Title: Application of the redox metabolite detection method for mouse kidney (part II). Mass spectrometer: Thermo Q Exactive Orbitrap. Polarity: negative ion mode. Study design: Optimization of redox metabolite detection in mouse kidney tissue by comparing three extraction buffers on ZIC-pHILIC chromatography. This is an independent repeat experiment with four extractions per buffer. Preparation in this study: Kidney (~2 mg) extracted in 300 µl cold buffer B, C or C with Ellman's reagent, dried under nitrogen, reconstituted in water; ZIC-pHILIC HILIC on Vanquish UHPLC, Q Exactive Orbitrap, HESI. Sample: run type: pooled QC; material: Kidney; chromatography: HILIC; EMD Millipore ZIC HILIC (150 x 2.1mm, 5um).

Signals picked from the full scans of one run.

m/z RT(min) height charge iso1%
427.054 10.09 1.6e6 - -
101.024 10.09 1.4e6 1 5
73.030 10.09 1.2e6 - -
147.030 10.13 2.9e7 1 6
298.070 10.13 2.2e6 1 11
165.041 10.13 1.9e6 - -
99.009 10.13 1.9e6 1 6
606.075 10.15 6.4e6 1 21
383.047 10.15 5.5e6 - -
302.534 10.15 2.6e6 2 22
191.020 10.17 3.6e7 1 7
129.019 10.17 2.0e7 1 6
401.058 10.17 5.7e6 1 14
274.104 10.17 2.9e6 1 10
487.100 10.17 2.6e6 1 14
419.068 10.17 2.2e6 1 13
203.067 10.17 1.2e6 - -
209.030 10.20 7.6e6 1 7
111.009 10.20 2.7e6 1 6
361.018 10.20 2.5e6 1 9
85.030 10.20 1.3e6 - -
168.991 10.20 9.8e5 - -
163.025 10.27 1.9e6 1 6
460.115 10.27 1.7e6 1 20
253.050 10.31 1.6e6 1 6
75.009 10.35 1.1e6 - -
347.040 10.38 1.4e7 1 10
239.017 10.38 1.5e6 1 7
173.016 10.38 1.1e6 2 13
96.970 10.46 5.7e6 - -
445.017 10.49 1.1e6 1 9
105.019 10.53 4.8e6 1 4
193.035 10.53 2.4e6 1 7
229.012 10.53 2.0e6 1 5
177.004 10.53 1.2e6 1 5
140.012 10.56 2.7e7 1 3
237.989 10.56 5.7e6 1 2
78.959 10.56 5.5e6 - -
115.004 10.56 2.3e6 - -
260.125 10.58 2.3e6 1 12
194.947 10.60 1.8e7 - -
176.936 10.60 9.1e6 - -
292.924 10.60 3.2e6 - -
322.045 10.60 9.7e5 1 10
133.014 10.64 3.2e7 1 5
259.022 10.64 3.4e6 1 6
357.000 10.64 1.4e6 1 5
314.906 10.64 1.1e6 - -
135.030 10.67 2.4e7 - -
312.060 10.67 1.0e6 1 8
349.022 10.71 1.3e6 1 12
629.137 10.71 1.1e6 1 21
288.120 10.78 1.5e6 1 14
277.033 10.78 1.4e6 - -
289.033 10.85 2.0e6 1 7
152.986 10.85 1.8e6 - -
255.075 10.87 1.2e6 - -
135.030 10.89 1.3e8 1 4
179.056 10.89 4.8e7 1 6
207.015 10.89 4.0e7 1 7
175.025 10.89 5.5e6 - -
161.046 10.89 1.5e6 - -
423.023 10.91 4.7e7 1 14
422.027 10.91 1.2e7 - -
387.118 10.91 3.2e6 1 16
445.053 10.91 3.0e6 1 15
415.037 10.91 2.1e6 - -
395.064 10.93 1.5e6 - -
228.997 10.93 9.6e5 - -
282.020 10.96 1.2e6 1 8
565.049 10.98 4.8e6 1 18
78.959 11.03 1.2e6 - -
175.025 11.07 2.7e7 1 7
124.007 11.07 3.2e6 - -
133.014 11.07 2.8e6 - -
391.033 11.07 2.5e6 - -
146.046 11.07 2.2e6 - -
394.966 11.07 1.9e6 - -
171.007 11.07 1.6e6 - -
346.056 11.07 1.4e6 1 11
318.096 11.07 1.2e6 - -
132.030 11.07 1.1e6 - -
362.051 11.14 1.3e7 1 11
356.099 11.14 6.6e6 1 16
180.522 11.18 1.1e6 - -
394.966 11.20 1.6e6 - -
742.072 11.21 1.7e6 1 25
309.507 11.21 1.2e6 2 20
118.999 11.25 9.6e5 - -
184.986 11.29 2.3e6 1 4
259.022 11.30 1.4e6 - -
425.081 11.34 7.0e6 1 15
275.088 11.36 6.6e6 1 10
241.060 11.43 1.6e7 1 6
168.981 11.43 1.4e6 1 4
146.046 11.50 2.9e6 1 6
190.036 11.50 1.3e6 1 6
309.088 11.52 1.8e6 1 10
88.988 11.54 4.0e6 - -
209.030 11.57 1.5e6 - -
